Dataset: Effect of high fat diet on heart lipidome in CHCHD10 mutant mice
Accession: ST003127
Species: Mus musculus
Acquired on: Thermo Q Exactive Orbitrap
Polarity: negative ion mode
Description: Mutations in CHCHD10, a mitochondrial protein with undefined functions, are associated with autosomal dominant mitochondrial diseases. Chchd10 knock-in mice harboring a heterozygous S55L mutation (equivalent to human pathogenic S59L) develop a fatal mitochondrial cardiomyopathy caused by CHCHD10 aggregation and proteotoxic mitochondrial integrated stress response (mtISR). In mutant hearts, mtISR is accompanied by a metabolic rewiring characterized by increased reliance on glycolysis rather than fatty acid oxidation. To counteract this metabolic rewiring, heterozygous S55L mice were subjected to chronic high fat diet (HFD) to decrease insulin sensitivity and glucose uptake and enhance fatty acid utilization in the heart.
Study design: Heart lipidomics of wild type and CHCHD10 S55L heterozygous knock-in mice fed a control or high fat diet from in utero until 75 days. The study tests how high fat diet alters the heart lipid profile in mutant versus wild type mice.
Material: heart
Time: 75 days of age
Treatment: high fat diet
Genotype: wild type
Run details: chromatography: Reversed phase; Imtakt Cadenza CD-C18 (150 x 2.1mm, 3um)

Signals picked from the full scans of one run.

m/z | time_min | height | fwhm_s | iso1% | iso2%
774.5281 | 14.13 | 5.4e4 | 15 | - | -
1027.5244 | 14.15 | 2.6e5 | 21 | 51 | 28
1078.5223 | 14.15 | 1.8e5 | 21 | - | -
1095.5105 | 14.15 | 9.5e4 | 13 | 54 | -
1140.4926 | 14.15 | 8.7e4 | 7 | 45 | -
1000.5042 | 14.15 | 8.6e4 | 21 | 68 | 49
798.5290 | 14.17 | 5.6e5 | 13 | 48 | 13
932.5198 | 14.17 | 2.9e5 | 21 | 68 | -
976.5290 | 14.17 | 1.2e5 | 24 | - | -
995.5251 | 14.17 | 8.8e4 | 14 | - | -
1094.4948 | 14.17 | 6.8e4 | 7 | - | -
1576.1123 | 14.17 | 6.2e4 | 8 | - | -
1146.5106 | 14.19 | 6.4e4 | 15 | - | -
959.5357 | 14.21 | 6.1e5 | 22 | - | -
874.4890 | 14.21 | 2.3e5 | 13 | 72 | -
786.5057 | 14.21 | 1.2e5 | 12 | 49 | -
1011.5395 | 14.22 | 5.1e5 | 20 | 36 | -
1004.5179 | 14.22 | 4.3e5 | 17 | - | -
1026.5075 | 14.22 | 2.0e5 | 17 | - | -
1006.5241 | 14.22 | 1.0e5 | 15 | - | -
875.2504 | 14.22 | 7.4e4 | 10 | - | -
1025.4926 | 14.22 | 7.2e4 | 10 | - | -
218.5197 | 14.22 | 6.6e4 | 10 | - | -
1063.5004 | 14.22 | 5.9e4 | 21 | - | -
242.1755 | 14.22 | 5.9e4 | 7 | - | -
809.5081 | 14.22 | 5.4e4 | 16 | - | -
926.5314 | 14.24 | 5.6e5 | 13 | 49 | 16
814.5382 | 14.24 | 5.3e5 | 12 | 52 | 16
218.6425 | 14.24 | 2.1e5 | 14 | - | -
1022.4890 | 14.24 | 1.7e5 | 16 | 71 | 57
1015.6395 | 14.24 | 1.1e5 | 16 | - | -
782.5335 | 14.24 | 9.1e4 | 12 | - | -
873.8673 | 14.24 | 8.6e4 | 7 | - | -
218.8935 | 14.24 | 8.3e4 | 15 | - | -
875.2275 | 14.24 | 7.2e4 | 12 | - | -
221.1542 | 14.24 | 7.1e4 | 16 | - | -
650.9479 | 14.24 | 6.9e4 | 8 | - | -
958.5218 | 14.26 | 4.1e5 | 17 | - | -
960.5403 | 14.26 | 3.0e5 | 20 | - | -
1072.5035 | 14.26 | 1.9e5 | 21 | 71 | -
934.5191 | 14.26 | 1.2e5 | 20 | 64 | -
1090.4790 | 14.26 | 1.1e5 | 17 | - | -
1129.4751 | 14.26 | 7.9e4 | 15 | - | -
1056.5274 | 14.26 | 7.3e4 | 17 | - | -
962.5791 | 14.26 | 5.9e4 | 5 | - | -
1005.5224 | 14.28 | 2.9e5 | 17 | - | -
236.1050 | 14.28 | 1.1e5 | 21 | - | -
749.5442 | 14.28 | 9.0e4 | 12 | 74 | -
918.5865 | 14.28 | 8.8e4 | 15 | 66 | -
1019.4932 | 14.28 | 8.2e4 | 10 | - | -
1065.4861 | 14.28 | 6.9e4 | 10 | - | -
1079.5311 | 14.30 | 1.6e5 | 20 | 71 | -
988.5383 | 14.30 | 1.4e5 | 17 | 89 | 61
977.5291 | 14.30 | 7.4e4 | 17 | - | -
748.5127 | 14.30 | 6.9e4 | 9 | - | -
994.5218 | 14.32 | 1.6e5 | 15 | - | -
961.5443 | 14.32 | 1.3e5 | 19 | - | -
1016.6415 | 14.32 | 7.2e4 | 8 | - | -
294.1788 | 14.32 | 6.6e4 | 29 | - | -
1089.4913 | 14.32 | 6.0e4 | 30 | - | -
1130.4803 | 14.32 | 5.9e4 | 5 | - | -
835.5227 | 14.32 | 5.7e4 | 9 | - | -
734.4760 | 14.34 | 3.7e5 | 12 | 56 | -
795.5154 | 14.34 | 1.6e5 | 15 | - | -
1061.4906 | 14.36 | 1.3e5 | 24 | 87 | -
854.4966 | 14.38 | 8.5e4 | 14 | 69 | -
632.4923 | 14.38 | 8.4e4 | 12 | 43 | -
790.5027 | 14.38 | 6.4e4 | 10 | - | -
1094.4910 | 14.38 | 6.1e4 | 8 | - | -
1055.4591 | 14.40 | 7.7e4 | 16 | - | -
956.4384 | 14.40 | 5.5e4 | 8 | - | -
1096.5143 | 14.40 | 5.3e4 | 10 | - | -
1009.4735 | 14.42 | 9.1e4 | 18 | - | -
796.5194 | 14.42 | 7.6e4 | 19 | - | -
998.4471 | 14.42 | 5.7e4 | 8 | 99 | -
214.3825 | 14.42 | 5.2e4 | 8 | - | -
793.5018 | 14.44 | 4.3e5 | 13 | 53 | -
942.4954 | 14.44 | 4.0e5 | 15 | 48 | 18
993.4932 | 14.44 | 3.3e5 | 12 | 49 | -
915.4777 | 14.44 | 1.6e5 | 9 | 46 | 38
977.4748 | 14.44 | 9.6e4 | 9 | 52 | -
955.4923 | 14.44 | 5.4e4 | 10 | - | -
987.4768 | 14.46 | 1.4e5 | 12 | 64 | 22
879.4990 | 14.46 | 9.3e4 | 12 | 62 | -
763.5080 | 14.46 | 8.9e4 | 16 | - | -
957.4394 | 14.46 | 5.4e4 | 6 | - | -
1078.4636 | 14.46 | 5.3e4 | 7 | - | -
736.4926 | 14.48 | 1.7e5 | 14 | 44 | 20
1010.4812 | 14.48 | 1.4e5 | 15 | 41 | -
745.5033 | 14.48 | 7.2e4 | 13 | - | -
473.2818 | 14.48 | 5.4e4 | 15 | - | -
895.4839 | 14.50 | 8.4e4 | 14 | - | -
893.5363 | 14.50 | 6.7e4 | 15 | - | -
878.4963 | 14.52 | 1.6e5 | 13 | - | -
248.9216 | 14.52 | 8.3e4 | 19 | - | -
1165.7197 | 14.53 | 1.2e5 | 12 | 61 | -
985.4569 | 14.53 | 7.4e4 | 9 | 52 | -
982.4513 | 14.53 | 6.4e4 | 11 | - | -
968.5116 | 14.55 | 5.7e5 | 15 | 60 | -
1019.5089 | 14.55 | 4.5e5 | 15 | 56 | 27
941.4883 | 14.55 | 1.9e5 | 21 | - | -
768.4972 | 14.55 | 1.9e5 | 12 | 51 | 24
967.4951 | 14.55 | 1.5e5 | 14 | - | -
1035.4832 | 14.55 | 9.6e4 | 14 | - | -
557.4570 | 14.55 | 9.3e4 | 26 | - | -
220.8857 | 14.55 | 8.3e4 | 12 | - | -
984.4842 | 14.55 | 8.1e4 | 9 | - | -
981.5060 | 14.55 | 7.7e4 | 13 | - | -
1104.4839 | 14.55 | 7.2e4 | 14 | - | -
828.4800 | 14.57 | 3.1e5 | 13 | 46 | -
1013.4922 | 14.57 | 2.0e5 | 13 | 71 | 28
1198.7504 | 14.57 | 1.7e5 | 13 | 41 | -
1087.4956 | 14.57 | 1.6e5 | 14 | 53 | -
1081.4803 | 14.57 | 1.1e5 | 15 | 64 | -
807.5381 | 14.57 | 6.8e4 | 18 | - | -
983.4607 | 14.57 | 6.6e4 | 18 | - | -
1149.4659 | 14.57 | 5.9e4 | 9 | 67 | -
821.5337 | 14.59 | 3.5e5 | 11 | 55 | 19
1271.7471 | 14.59 | 2.5e5 | 14 | 69 | 33
1036.4971 | 14.59 | 1.7e5 | 16 | 43 | -
1003.4939 | 14.59 | 1.2e5 | 15 | 52 | -
845.4699 | 14.59 | 9.9e4 | 14 | 47 | -
1261.7210 | 14.59 | 7.2e4 | 6 | 63 | -
1288.7372 | 14.59 | 6.2e4 | 12 | 98 | -
916.5315 | 14.61 | 1.1e5 | 14 | 54 | -
896.4658 | 14.61 | 6.9e4 | 13 | 71 | -
1024.4618 | 14.61 | 6.6e4 | 12 | 83 | -
1339.7348 | 14.61 | 5.8e4 | 14 | 53 | -
1103.4685 | 14.61 | 5.5e4 | 15 | - | -
1028.4629 | 14.61 | 5.2e4 | 13 | 71 | -
1197.7479 | 14.63 | 2.3e5 | 13 | - | -
797.5344 | 14.63 | 2.0e5 | 14 | - | -
791.5169 | 14.63 | 8.7e4 | 15 | 51 | -
836.5247 | 14.63 | 6.3e4 | 5 | - | -
924.5761 | 14.65 | 1.9e5 | 12 | 70 | 23
1050.4398 | 14.65 | 5.9e4 | 16 | - | -
910.5539 | 14.69 | 2.6e5 | 25 | 33 | -
446.3764 | 14.69 | 1.5e5 | 12 | 34 | -
806.5344 | 14.71 | 1.1e5 | 26 | - | -
782.4981 | 14.77 | 4.4e5 | 13 | 48 | 12
918.4965 | 14.77 | 2.0e5 | 8 | 58 | 20
969.4921 | 14.77 | 1.5e5 | 7 | - | -
748.5134 | 14.77 | 1.4e5 | 15 | 44 | -
326.1874 | 14.77 | 6.4e4 | 25 | - | -
853.5337 | 14.77 | 5.6e4 | 12 | 63 | -
901.5066 | 14.79 | 5.1e5 | 11 | 45 | -
986.4812 | 14.79 | 6.3e4 | 12 | - | -
917.4825 | 14.79 | 6.0e4 | 8 | - | -
891.4775 | 14.79 | 5.8e4 | 7 | 38 | 42
804.4806 | 14.79 | 5.4e4 | 9 | - | -
904.5329 | 14.81 | 1.3e5 | 15 | 46 | -
968.5629 | 14.81 | 9.6e4 | 13 | 51 | -
963.4763 | 14.81 | 6.6e4 | 9 | 61 | -
693.4710 | 14.83 | 1.3e5 | 12 | - | -
1116.4921 | 14.83 | 6.0e4 | 12 | - | -
917.5671 | 14.83 | 5.7e4 | 11 | - | -
1065.4924 | 14.85 | 6.3e4 | 7 | - | -
903.5343 | 14.87 | 1.9e5 | 12 | - | -
1054.5230 | 14.87 | 1.7e5 | 12 | 66 | -
782.5332 | 14.87 | 5.7e4 | 16 | - | -
909.5520 | 14.89 | 4.8e5 | 25 | - | -
935.5360 | 14.89 | 4.8e5 | 14 | 57 | 18
980.5180 | 14.89 | 3.5e5 | 13 | 56 | -
908.5180 | 14.89 | 2.7e5 | 14 | - | -
719.4871 | 14.89 | 1.8e5 | 21 | - | -
970.5186 | 14.89 | 1.5e5 | 13 | 45 | -
212.6428 | 14.89 | 1.5e5 | 12 | - | -
1002.5087 | 14.89 | 1.4e5 | 14 | - | -
998.4889 | 14.89 | 1.3e5 | 15 | - | -
1038.5024 | 14.89 | 9.6e4 | 13 | 55 | -
1037.4926 | 14.89 | 9.0e4 | 17 | - | -
964.5396 | 14.89 | 8.9e4 | 15 | 70 | -
1071.5088 | 14.89 | 7.6e4 | 13 | - | -
1000.4901 | 14.89 | 6.7e4 | 12 | - | -
1066.4791 | 14.89 | 6.4e4 | 13 | 69 | -
894.5853 | 14.89 | 5.2e4 | 5 | - | -
986.5346 | 14.91 | 7.1e5 | 14 | 47 | 16
790.5394 | 14.91 | 2.9e5 | 12 | 79 | 21
1003.5237 | 14.91 | 2.0e5 | 14 | 49 | 25
991.6380 | 14.91 | 1.0e5 | 12 | - | -
910.5156 | 14.91 | 9.0e4 | 15 | 56 | -
976.5051 | 14.91 | 8.0e4 | 13 | - | -
934.5213 | 14.93 | 3.3e5 | 12 | - | -
902.5296 | 14.93 | 2.9e5 | 12 | - | -
1048.5056 | 14.93 | 1.7e5 | 13 | 63 | -
695.4651 | 14.93 | 1.2e5 | 14 | - | -
830.4947 | 14.93 | 8.7e4 | 16 | 83 | -
1070.4941 | 14.93 | 6.2e4 | 12 | - | -
999.4917 | 14.94 | 9.0e4 | 10 | - | -
807.5024 | 14.94 | 6.5e4 | 14 | - | -
995.5035 | 14.96 | 1.2e5 | 16 | 70 | 71
927.5217 | 14.98 | 4.9e5 | 14 | 53 | 14
1592.0676 | 15.00 | 4.1e5 | 12 | 90 | 46
863.5639 | 15.00 | 1.7e5 | 16 | 42 | -
944.5101 | 15.00 | 1.1e5 | 13 | 54 | -
720.4899 | 15.00 | 9.4e4 | 17 | - | -
696.4684 | 15.00 | 5.9e4 | 13 | - | -
944.5618 | 15.02 | 3.5e5 | 15 | 60 | 28
802.5501 | 15.02 | 3.0e5 | 31 | - | -
893.5679 | 15.02 | 2.0e5 | 16 | 48 | -
710.4771 | 15.02 | 1.2e5 | 9 | - | -
1012.5504 | 15.02 | 1.1e5 | 7 | 41 | -
961.5504 | 15.02 | 5.4e4 | 10 | - | -
1565.9608 | 15.04 | 2.5e5 | 163 | - | -
895.5340 | 15.04 | 1.2e5 | 13 | 70 | -
974.4484 | 15.04 | 1.2e5 | 14 | - | -
866.5468 | 15.04 | 1.1e5 | 16 | - | -
233.1543 | 15.04 | 1.1e5 | 92 | - | -
1006.5319 | 15.04 | 5.7e4 | 9 | - | -
808.5490 | 15.06 | 1.1e5 | 12 | 60 | -
650.9487 | 15.06 | 8.2e4 | 26 | 29 | -
992.4805 | 15.06 | 5.6e4 | 16 | - | -
1595.9995 | 15.08 | 2.2e5 | 10 | 87 | 47
1001.4381 | 15.08 | 6.1e4 | 7 | - | -
1006.4425 | 15.08 | 5.5e4 | 14 | - | -
1574.0209 | 15.10 | 7.0e5 | 10 | 110 | 47
923.4861 | 15.10 | 4.2e5 | 15 | 32 | -
884.4842 | 15.10 | 3.9e5 | 13 | 37 | 14
934.4372 | 15.10 | 1.4e5 | 12 | - | -
973.4417 | 15.10 | 1.3e5 | 12 | - | -
1542.0522 | 15.10 | 9.0e4 | 10 | 131 | -
936.4373 | 15.10 | 8.2e4 | 9 | 50 | -
973.5929 | 15.10 | 8.2e4 | 9 | 49 | -
975.4506 | 15.10 | 6.5e4 | 5 | - | -
955.4443 | 15.10 | 6.4e4 | 8 | - | -
978.5381 | 15.10 | 5.4e4 | 16 | - | -
526.4472 | 15.12 | 5.0e5 | 10 | 48 | 10
543.4375 | 15.12 | 3.9e5 | 12 | 52 | 13
916.4649 | 15.12 | 3.6e5 | 15 | 47 | 20
870.4690 | 15.12 | 3.0e5 | 13 | - | -
849.5042 | 15.12 | 2.9e5 | 14 | - | -
844.4660 | 15.12 | 2.6e5 | 14 | 63 | 48
516.4183 | 15.12 | 1.3e5 | 12 | - | -
931.4363 | 15.12 | 9.5e4 | 14 | - | -
887.4595 | 15.12 | 9.4e4 | 13 | 55 | -
900.4887 | 15.12 | 9.4e4 | 16 | - | -
932.4409 | 15.12 | 9.1e4 | 12 | 93 | -
837.4906 | 15.12 | 8.3e4 | 8 | - | -
1567.0561 | 15.12 | 6.1e4 | 9 | - | -
803.5517 | 15.12 | 5.9e4 | 19 | - | -
832.5503 | 15.12 | 5.3e4 | 30 | - | -
939.4726 | 15.14 | 2.1e5 | 14 | 42 | -
868.5331 | 15.14 | 1.6e5 | 9 | 60 | 25
906.4656 | 15.14 | 1.5e5 | 14 | 58 | -
517.4226 | 15.14 | 1.1e5 | 6 | - | -
778.5030 | 15.14 | 1.1e5 | 10 | - | -
1475.0597 | 15.14 | 9.0e4 | 8 | 88 | 54
594.4345 | 15.14 | 7.1e4 | 9 | 39 | -
473.2818 | 15.14 | 6.0e4 | 19 | - | -
690.0042 | 15.14 | 6.0e4 | 19 | - | -
756.4969 | 15.14 | 5.6e4 | 13 | 58 | -
765.5765 | 15.16 | 2.6e5 | 14 | 57 | 17
984.4530 | 15.16 | 1.9e5 | 15 | 58 | -
938.4565 | 15.16 | 1.3e5 | 14 | - | -
892.5306 | 15.16 | 1.1e5 | 13 | - | -
812.4850 | 15.16 | 1.0e5 | 13 | - | -
1007.4578 | 15.16 | 8.9e4 | 12 | 46 | -
1052.4399 | 15.16 | 7.6e4 | 15 | 60 | -
935.4399 | 15.16 | 7.1e4 | 10 | - | -
1045.4228 | 15.16 | 6.6e4 | 9 | 70 | -
1041.4276 | 15.16 | 6.3e4 | 12 | - | -
832.5132 | 15.18 | 2.2e5 | 15 | - | -
758.4974 | 15.18 | 1.8e5 | 13 | 43 | -
990.4681 | 15.18 | 1.8e5 | 13 | 58 | -
750.5392 | 15.18 | 1.4e5 | 11 | 39 | -
912.4528 | 15.18 | 8.5e4 | 12 | - | -
956.4602 | 15.18 | 5.7e4 | 9 | - | -
723.5207 | 15.18 | 5.6e4 | 8 | 62 | -
914.4541 | 15.18 | 5.2e4 | 6 | - | -
764.5240 | 15.20 | 9.3e4 | 14 | - | -
795.5179 | 15.22 | 4.0e5 | 13 | 53 | -
821.5352 | 15.22 | 9.8e4 | 14 | - | -
673.5248 | 15.22 | 7.5e4 | 12 | 42 | -
849.5475 | 15.22 | 7.0e4 | 16 | - | -
1398.8110 | 15.24 | 8.1e4 | 11 | 66 | -
804.4802 | 15.27 | 1.9e5 | 11 | 42 | 23
1568.0677 | 15.27 | 1.4e5 | 9 | 92 | 46
821.4723 | 15.27 | 7.1e4 | 8 | 47 | -
900.5759 | 15.29 | 3.9e5 | 14 | 54 | -
812.5235 | 15.29 | 1.2e5 | 7 | 50 | 20
309.1703 | 15.29 | 5.2e4 | 16 | - | -
1030.5228 | 15.31 | 1.4e5 | 14 | 68 | -
952.5091 | 15.31 | 7.6e4 | 9 | 70 | -
901.5023 | 15.31 | 7.5e4 | 26 | 44 | -
744.4968 | 15.31 | 7.0e4 | 12 | - | -
1042.4826 | 15.31 | 5.8e4 | 16 | - | -
806.5344 | 15.31 | 5.7e4 | 9 | - | -
1092.4931 | 15.31 | 5.6e4 | 12 | 52 | -
979.5250 | 15.33 | 1.6e5 | 14 | 71 | 64
767.5414 | 15.33 | 1.2e5 | 6 | - | -
1047.5111 | 15.33 | 5.7e4 | 12 | 90 | -
784.5134 | 15.35 | 3.2e5 | 13 | 51 | -
858.5647 | 15.35 | 3.2e5 | 12 | 48 | -
910.5199 | 15.35 | 2.3e5 | 13 | - | -
823.5498 | 15.35 | 2.1e5 | 12 | - | -
820.5113 | 15.35 | 1.7e5 | 13 | 64 | -
1024.5042 | 15.35 | 1.3e5 | 13 | 65 | -
974.4903 | 15.35 | 1.2e5 | 13 | 56 | 70
946.5201 | 15.35 | 9.7e4 | 16 | 60 | 74
940.5396 | 15.35 | 8.3e4 | 12 | 74 | -
967.6396 | 15.35 | 7.1e4 | 15 | - | -
206.6423 | 15.35 | 6.5e4 | 10 | - | -
870.5853 | 15.35 | 6.2e4 | 17 | - | -
816.5321 | 15.37 | 5.7e5 | 14 | 56 | -
962.5348 | 15.37 | 5.2e5 | 15 | 54 | 65
911.5365 | 15.37 | 3.9e5 | 15 | 55 | 79
878.5311 | 15.37 | 2.6e5 | 14 | 44 | -
956.5176 | 15.37 | 2.6e5 | 13 | 60 | 75
828.4805 | 15.37 | 2.0e5 | 13 | - | -
1013.4943 | 15.37 | 9.7e4 | 10 | 86 | -
827.6450 | 15.37 | 7.7e4 | 7 | - | -
969.4919 | 15.37 | 7.5e4 | 14 | 56 | 80
1032.5283 | 15.37 | 7.1e4 | 16 | 65 | -
766.5372 | 15.39 | 3.1e5 | 13 | - | -
886.5144 | 15.39 | 1.5e5 | 13 | 50 | 23
978.5083 | 15.39 | 1.1e5 | 14 | - | -
819.5336 | 15.39 | 1.1e5 | 15 | - | -
828.4967 | 15.39 | 8.1e4 | 12 | - | -
954.5056 | 15.39 | 7.0e4 | 16 | 49 | -
1584.1064 | 15.39 | 6.1e4 | 6 | - | -
973.4992 | 15.39 | 5.9e4 | 10 | - | -
299.2586 | 15.39 | 5.7e4 | 9 | - | -
761.4963 | 15.41 | 3.5e5 | 13 | - | -
828.6445 | 15.41 | 1.4e5 | 12 | - | -
828.6280 | 15.41 | 1.0e5 | 9 | - | -
791.5425 | 15.41 | 9.7e4 | 13 | 43 | -
862.5518 | 15.41 | 6.8e4 | 14 | - | -
207.1431 | 15.41 | 5.7e4 | 10 | - | -
206.8926 | 15.41 | 5.2e4 | 12 | - | -
1110.4692 | 15.43 | 5.2e4 | 6 | - | -
804.5181 | 15.45 | 7.1e4 | 19 | - | -
880.5354 | 15.47 | 7.4e4 | 14 | - | -
812.5471 | 15.49 | 4.7e5 | 12 | 49 | 14
1575.0705 | 15.49 | 1.6e5 | 10 | 117 | 80
836.5216 | 15.49 | 1.3e5 | 13 | 66 | -
1595.0494 | 15.49 | 5.4e4 | 9 | 110 | -
843.4776 | 15.51 | 1.7e5 | 12 | 58 | -
909.5495 | 15.51 | 1.3e5 | 13 | - | -
686.4765 | 15.51 | 9.5e4 | 14 | - | -
1492.0109 | 15.53 | 3.4e5 | 9 | 104 | 49
1527.0624 | 15.53 | 2.8e5 | 10 | 87 | 47
926.5909 | 15.53 | 2.5e5 | 15 | 60 | 25
875.4601 | 15.53 | 2.5e5 | 12 | 43 | 14
829.4620 | 15.53 | 1.7e5 | 12 | - | -
886.4309 | 15.53 | 1.3e5 | 12 | 63 | -
845.4252 | 15.53 | 1.1e5 | 9 | - | -
943.4467 | 15.53 | 1.1e5 | 12 | 76 | -
865.4608 | 15.53 | 9.9e4 | 13 | 61 | -
840.4243 | 15.53 | 7.3e4 | 7 | 50 | -
893.5665 | 15.53 | 6.5e4 | 12 | - | -
912.4084 | 15.53 | 6.3e4 | 12 | 59 | -
945.5651 | 15.53 | 6.1e4 | 13 | - | -
881.4773 | 15.55 | 5.2e5 | 12 | 54 | 13
803.4609 | 15.55 | 2.1e5 | 12 | 44 | 36
844.4209 | 15.55 | 1.1e5 | 12 | - | -
1068.6681 | 15.55 | 1.0e5 | 11 | 54 | -
897.4547 | 15.55 | 8.8e4 | 12 | - | -
898.4675 | 15.57 | 1.6e5 | 12 | 46 | -
1513.9909 | 15.57 | 1.4e5 | 9 | 104 | 66
949.4643 | 15.57 | 1.4e5 | 9 | 41 | -
910.5584 | 15.57 | 8.1e4 | 16 | - | -
346.0554 | 15.57 | 7.8e4 | 92 | - | -
871.4485 | 15.57 | 7.2e4 | 11 | 47 | -
808.5502 | 15.57 | 5.5e4 | 9 | - | -
780.5505 | 15.57 | 5.2e4 | 11 | - | -
718.4817 | 15.59 | 4.5e5 | 13 | 39 | 13
953.5384 | 15.59 | 9.3e4 | 12 | 62 | -
792.5165 | 15.59 | 6.2e4 | 7 | 45 | -
831.5446 | 15.59 | 5.5e4 | 9 | - | -
1165.6893 | 15.60 | 1.5e5 | 15 | 97 | 47
856.4983 | 15.60 | 9.2e4 | 13 | - | -
1263.7127 | 15.60 | 9.1e4 | 16 | - | -
888.4365 | 15.60 | 6.2e4 | 7 | - | -
1518.0271 | 15.60 | 5.5e4 | 8 | 92 | -
748.4895 | 15.64 | 1.4e5 | 11 | 71 | -
939.5257 | 15.64 | 1.2e5 | 13 | 53 | -
840.5665 | 15.64 | 1.0e5 | 15 | - | -
839.5043 | 15.66 | 1.8e5 | 14 | 54 | -
860.5810 | 15.66 | 1.5e5 | 12 | 50 | -
969.5638 | 15.66 | 1.2e5 | 14 | 80 | -
602.8911 | 15.68 | 5.8e4 | 16 | 32 | -
897.5016 | 15.68 | 5.6e4 | 9 | - | -
838.5602 | 15.70 | 5.6e5 | 15 | 51 | -
1247.7232 | 15.70 | 4.4e5 | 12 | 75 | 34
712.4924 | 15.70 | 3.6e5 | 15 | 46 | 15
808.5139 | 15.70 | 2.8e5 | 15 | - | -
1264.7147 | 15.70 | 1.6e5 | 13 | 52 | -
880.5099 | 15.70 | 1.5e5 | 9 | 48 | -
931.4949 | 15.70 | 1.4e5 | 15 | 102 | -
602.4820 | 15.70 | 1.4e5 | 8 | 43 | -
832.5483 | 15.70 | 1.4e5 | 14 | 44 | -
1315.7110 | 15.70 | 9.9e4 | 15 | 79 | -
907.4927 | 15.70 | 7.1e4 | 9 | 45 | -
473.2819 | 15.70 | 7.0e4 | 27 | - | -
906.5486 | 15.70 | 6.9e4 | 12 | 53 | -
1509.0120 | 15.70 | 5.6e4 | 8 | 87 | 63
1545.0729 | 15.70 | 5.5e4 | 11 | - | -
898.4843 | 15.72 | 3.3e5 | 11 | 53 | 17
915.4733 | 15.72 | 1.1e5 | 11 | - | -
960.4539 | 15.72 | 8.9e4 | 11 | 90 | 48
